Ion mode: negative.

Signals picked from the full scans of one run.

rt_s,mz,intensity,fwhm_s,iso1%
632,118.992,7.0e0,5,-
633,174.827,2.9e1,8,-
633,117.925,1.8e1,12,-
633,265.151,1.4e1,4,-
634,141.871,1.4e1,3,-
634,339.197,1.2e1,8,-
634,134.985,7.9e0,5,-
634,270.867,7.1e0,3,-
635,102.947,1.7e1,3,-
635,208.831,9.1e0,4,-
636,125.871,4.3e1,6,-
637,138.872,1.4e1,8,-
637,145.928,1.1e1,6,-
638,162.839,6.6e1,104,-
638,161.864,1.7e1,6,-
638,103.920,1.1e1,11,-
638,178.863,9.7e0,4,-
638,122.895,9.1e0,6,-
638,135.892,8.1e0,5,-
638,141.868,2.0e1,7,-
640,199.803,4.6e1,7,-
640,137.008,3.6e1,12,-
640,158.844,7.1e0,5,-
641,405.265,1.2e1,8,-
641,128.933,6.6e0,8,-
641,100.932,2.0e1,19,-
641,178.977,7.1e0,2,-
642,141.863,1.3e1,5,-
642,117.929,2.3e1,7,-
642,418.970,1.7e1,4,-
643,316.734,1.2e1,4,-
643,114.935,1.1e1,14,-
643,161.871,1.2e1,3,-
643,159.880,1.2e1,4,-
643,180.865,1.0e1,7,-
644,125.874,4.2e1,23,-
644,135.898,8.8e0,3,-
644,134.890,2.5e1,6,-
645,207.832,7.1e0,6,-
645,172.832,5.6e1,25,-
645,418.978,1.1e1,3,-
646,164.839,2.1e1,12,-
646,141.870,1.4e1,6,-
646,206.974,1.0e1,4,-
647,195.807,6.0e1,7,-
648,126.882,8.1e0,7,-
648,134.894,2.3e1,3,-
648,127.877,2.3e1,6,-
648,100.930,2.1e1,6,-
648,136.874,2.1e1,3,-
648,117.929,2.0e1,5,-
648,485.284,1.1e1,5,-
649,199.806,4.6e1,10,-
650,141.867,2.0e1,4,-
650,176.832,1.3e1,5,-
650,114.929,6.1e0,6,-
651,418.966,1.4e1,4,-
651,134.870,1.1e1,4,-
651,138.874,1.6e1,8,-
651,102.950,1.6e1,14,-
651,134.984,7.1e0,6,-
652,127.868,2.7e1,8,-
653,160.842,6.5e1,28,-
654,206.827,9.1e0,6,-
654,207.840,8.1e0,5,-
655,161.860,1.6e1,3,-
655,100.933,2.0e1,5,-
657,195.810,6.4e1,9,-
657,118.934,7.1e0,3,-
658,103.921,1.0e1,6,-
658,265.150,2.5e1,3,-
658,122.891,6.8e0,4,-
659,172.833,5.7e1,4,-
659,129.868,9.1e0,5,-
660,141.869,1.2e1,4,-
660,179.842,9.1e0,5,-
660,160.843,6.1e1,21,-
660,208.828,9.1e0,5,-
661,164.835,2.0e1,5,-
661,143.862,1.4e1,5,-
662,170.833,6.3e1,25,-
662,195.808,5.8e1,5,-
663,134.986,1.0e1,7,-
663,265.150,2.2e1,4,-
664,124.889,7.1e0,3,-
664,101.935,7.1e0,14,-
665,127.871,2.9e1,14,-
665,178.977,8.1e0,3,-
665,199.807,4.4e1,14,-
665,174.828,3.8e1,8,-
665,177.850,1.4e1,4,-
665,118.925,9.1e0,2,-
666,164.841,2.6e1,6,-
666,138.869,1.4e1,7,-
666,318.716,7.8e0,5,-
666,146.939,7.1e0,5,-
667,485.278,2.0e1,4,-
667,136.896,1.2e1,5,-
667,135.902,7.1e0,6,-
668,134.891,3.2e1,8,-
668,314.728,1.1e1,3,-
668,297.157,8.1e0,6,-
669,143.866,8.1e0,3,-
669,125.874,3.7e1,12,-
670,137.008,3.3e1,17,-
670,153.870,8.1e0,3,-
670,176.827,7.8e0,3,-
671,168.834,3.8e1,6,-
671,179.845,7.1e0,7,-
671,195.812,6.3e1,15,-
671,168.837,4.8e1,42,-
672,199.803,4.1e1,13,-
672,112.980,8.1e0,4,-
672,127.869,2.3e1,4,-
672,102.945,1.6e1,5,-
673,172.830,6.6e1,21,-
674,137.008,3.2e1,2,-
674,164.838,2.1e1,10,-
674,193.817,9.1e0,5,-
674,140.869,1.0e1,4,-
675,138.871,1.0e1,4,-
676,195.809,6.3e1,15,-
676,126.881,7.1e0,5,-
676,162.840,5.7e1,9,-
676,136.872,1.9e1,4,-
676,141.869,1.5e1,11,-
677,117.929,2.3e1,15,-
677,103.915,8.1e0,5,-
677,153.870,8.1e0,7,-
678,168.836,4.2e1,6,-
678,174.829,3.4e1,16,-
678,122.896,9.1e0,5,-
678,324.756,7.1e0,6,-
680,314.739,1.0e1,3,-
680,179.844,1.0e1,8,-
680,137.007,4.1e1,13,-
680,127.874,2.2e1,3,-
681,316.737,1.1e1,5,-
681,163.845,7.7e0,4,-
682,159.866,1.4e1,3,-
682,168.839,4.2e1,7,-
682,138.873,1.5e1,5,-
682,161.864,1.2e1,2,-
683,129.862,7.0e0,8,-
684,136.879,2.3e1,6,-
684,160.842,6.7e1,33,-
684,265.150,6.4e1,9,14
684,125.874,4.2e1,46,-
684,405.271,1.2e1,5,-
685,195.813,6.4e1,11,-
685,178.868,8.1e0,3,-
685,162.841,5.5e1,9,-
685,145.930,1.0e1,4,-
686,117.927,2.4e1,13,-
686,162.984,1.4e1,5,-
686,339.198,9.1e0,9,-
686,162.839,5.4e1,8,-
687,199.806,4.9e1,4,-
687,485.280,1.3e1,4,-
687,122.895,1.3e1,2,-
688,201.807,1.5e1,5,-
688,297.153,1.3e1,3,-
689,129.870,8.1e0,4,-
689,171.830,6.3e0,5,-
690,176.832,8.1e0,9,-
690,206.976,7.1e0,4,-
690,183.010,1.0e1,7,-
691,118.992,7.7e0,3,-
691,136.876,2.3e1,6,-
691,117.932,2.1e1,5,-
691,141.867,1.4e1,4,-
691,178.977,9.8e0,4,-
691,153.869,6.4e0,3,-
692,126.881,7.1e0,5,-
693,100.933,2.2e1,4,-
693,297.741,7.1e0,8,-
693,195.811,5.9e1,7,-
693,178.868,8.7e0,7,-
695,164.838,2.0e1,5,-
695,100.929,1.6e1,3,-
695,162.985,9.8e0,4,-
695,103.915,8.1e0,4,-
695,163.860,7.1e0,3,-
696,137.009,3.4e1,16,-
696,174.829,2.9e1,10,-
696,159.872,1.1e1,5,-
696,141.867,1.6e1,5,-
696,153.870,8.6e0,9,-
697,102.950,1.5e1,9,-
697,143.864,7.1e0,4,-
697,112.981,6.1e0,9,-
698,137.006,2.7e1,8,-
698,118.992,8.1e0,4,-
699,103.921,7.1e0,3,-
700,266.150,1.1e1,6,-
700,201.805,1.0e1,4,-
700,118.924,9.3e0,6,-
700,157.860,9.1e0,5,-
700,143.868,9.1e0,9,-
701,100.932,2.6e1,4,-
701,117.930,2.2e1,6,-
701,266.142,9.6e0,6,-
702,183.015,1.3e1,10,-
703,206.823,9.1e0,5,-
704,164.833,1.8e1,7,-
704,146.936,1.2e1,3,-
704,157.865,1.0e1,7,-
704,101.934,9.1e0,8,-
705,162.839,5.8e1,11,-
705,136.873,3.1e1,5,-
706,141.870,1.8e1,5,-
706,311.163,7.1e0,4,-
707,127.870,2.6e1,16,-
708,134.894,3.3e1,6,-
708,314.735,1.2e1,4,-
708,266.156,1.2e1,4,-
709,183.017,1.1e1,7,-
709,163.857,8.1e0,2,-
709,103.922,8.1e0,3,-
709,162.984,7.1e0,5,-
709,208.826,7.1e0,6,-
709,138.869,1.8e1,6,-
709,114.934,9.2e0,2,-
709,178.862,8.8e0,10,-
709,153.868,7.1e0,6,-
710,405.269,2.3e1,7,-
711,174.830,3.4e1,25,-
711,137.010,3.2e1,8,-
711,146.934,9.8e0,4,-
711,134.987,8.1e0,9,-
711,179.841,7.7e0,4,-
712,102.945,1.9e1,6,-
712,163.862,1.3e1,5,-
712,208.820,8.1e0,4,-
712,168.837,6.2e1,40,-
712,117.931,1.7e1,8,-
712,114.939,9.4e0,4,-
713,160.841,7.1e1,21,-
714,485.274,2.0e1,6,-
714,177.839,1.0e1,5,-
714,128.872,7.1e0,4,-
715,195.813,5.9e1,9,-
715,279.169,9.1e0,5,-
715,486.289,7.8e0,6,-
715,136.876,2.9e1,6,-
715,318.722,1.1e1,7,-
716,153.871,1.2e1,4,-
716,206.978,1.0e1,3,-
716,277.145,9.1e0,4,-
717,159.867,1.2e1,3,-
717,102.908,6.1e0,4,-
718,100.933,2.5e1,17,-
718,265.153,1.6e1,5,-
718,141.870,1.5e1,5,-
718,199.803,4.8e1,6,-
718,127.873,2.7e1,4,-
719,137.007,3.4e1,6,-
719,138.871,1.4e1,6,-
719,314.734,1.1e1,4,-
719,162.840,5.3e1,12,-
719,405.274,1.5e1,5,-
721,486.277,1.2e1,7,-
721,112.988,6.1e0,5,-
722,162.984,1.0e1,7,-
722,178.870,8.1e0,3,-
722,216.859,7.1e0,3,-
722,173.839,6.3e0,5,-
722,195.814,5.5e1,14,-
722,141.867,1.1e1,5,-
723,485.281,2.5e1,3,-
724,174.874,6.5e0,5,-
724,117.925,2.3e1,6,-
725,134.888,4.7e1,5,-
725,183.016,1.1e1,3,-
725,140.870,7.1e0,5,-
726,159.867,1.0e1,3,-
726,318.725,9.1e0,9,-
727,182.857,1.2e1,5,-
727,164.841,1.7e1,6,-
727,180.867,1.4e1,5,-
727,134.987,8.1e0,5,-
728,195.811,6.2e1,45,-
728,160.843,5.7e1,19,-
728,138.875,1.6e1,6,-
728,114.938,9.1e0,5,-
729,125.873,2.9e1,19,-
730,136.872,2.8e1,16,-
730,100.931,2.6e1,12,-
730,206.975,1.4e1,4,-
730,118.899,1.0e1,5,-
731,151.875,9.1e0,6,-
731,118.992,8.1e0,6,-
731,197.809,6.6e1,39,-
731,117.931,2.1e1,5,-
732,405.260,1.8e1,4,-
732,293.184,8.1e0,4,-
734,159.866,7.9e0,5,-
734,162.840,5.9e1,30,-
735,115.918,4.5e1,6,-
735,485.279,3.6e1,2,-
735,137.007,3.1e1,29,-
735,125.878,2.5e1,4,-
735,138.873,2.0e1,2,-
735,102.911,9.1e0,3,-
737,174.829,4.2e1,13,-
737,129.869,8.1e0,4,-
737,136.877,2.8e1,3,-
740,134.891,3.4e1,7,-
741,159.866,1.4e1,9,-
741,102.947,1.8e1,9,-
741,381.233,6.1e0,4,-
742,101.931,6.4e0,4,-
742,103.921,6.2e0,6,-
742,311.176,1.7e1,7,-
742,153.869,7.1e0,6,-
742,123.902,7.1e0,5,-
743,146.939,1.0e1,6,-
744,164.838,2.1e1,18,-
744,141.868,1.0e1,4,-
745,249.153,9.4e0,5,-
745,199.854,7.7e0,7,-
745,199.806,4.5e1,14,-
745,405.271,2.0e1,4,-
745,179.842,8.1e0,10,-
746,311.170,3.0e1,4,-
746,112.983,9.1e0,3,-
747,293.174,6.5e0,6,-
748,127.872,2.2e1,5,-
748,143.863,7.6e0,14,-
749,174.827,3.3e1,4,-
749,100.933,2.3e1,6,-
749,125.879,1.7e1,3,-
749,135.897,1.2e1,5,-
749,206.972,1.0e1,4,-
749,925.237,7.1e0,4,-
750,118.922,9.5e0,4,-
750,180.866,1.4e1,4,-
750,316.722,1.3e1,4,-
750,162.980,1.0e1,4,-
750,141.868,8.1e0,6,-
751,136.877,3.8e1,10,-
751,103.920,8.2e0,5,-
752,176.826,1.4e1,2,-
752,182.861,1.1e1,17,-
752,445.243,9.6e0,6,-
754,137.010,3.4e1,11,-
754,164.838,1.5e1,7,-
754,138.874,1.7e1,5,-
754,322.756,9.1e0,3,-
755,127.870,1.6e1,5,-
756,174.831,4.0e1,14,-
757,160.844,4.9e1,24,-
757,134.894,3.8e1,4,-
757,164.833,1.2e1,6,-
757,146.940,9.3e0,4,-
758,118.924,8.2e0,5,-
759,199.807,3.4e1,8,-
759,102.913,8.7e0,4,-
760,102.952,1.4e1,9,-
760,162.841,4.3e1,13,-
760,312.166,9.4e0,3,-
761,309.176,1.7e1,4,-
761,127.870,1.6e1,10,-
762,178.861,1.2e1,4,-
762,158.849,6.1e0,5,-
762,316.736,1.5e1,5,-
763,297.741,8.1e0,4,-
763,199.806,3.1e1,4,-
764,102.949,1.1e1,7,-
764,112.978,6.1e0,4,-
764,138.872,2.3e1,6,-
764,368.978,7.1e0,3,-
766,405.264,2.4e1,9,-
766,100.932,2.7e1,18,-
767,195.813,5.2e1,4,-
767,125.875,1.8e1,9,-
767,159.871,9.1e0,4,-
767,135.900,8.1e0,3,-
768,136.878,4.4e1,7,-
768,160.840,3.7e1,3,-
768,137.009,3.2e1,28,-
768,318.722,1.6e1,5,-
768,250.142,1.1e1,5,-
769,309.170,1.4e1,3,-
770,174.827,5.0e1,25,-
770,134.873,2.1e1,8,-
771,299.255,1.5e1,8,-
771,103.923,9.0e0,4,-
771,135.896,7.3e0,4,-
772,183.014,9.1e0,8,-
772,144.904,7.0e0,4,-
773,162.839,3.8e1,6,-
773,321.218,1.1e1,6,-
773,134.890,3.8e1,4,-
773,138.870,3.0e1,10,-
773,136.891,2.9e1,5,-
773,140.870,1.3e1,5,-
773,324.758,1.1e1,5,-
773,101.931,8.8e0,5,-
773,125.925,6.4e0,5,-
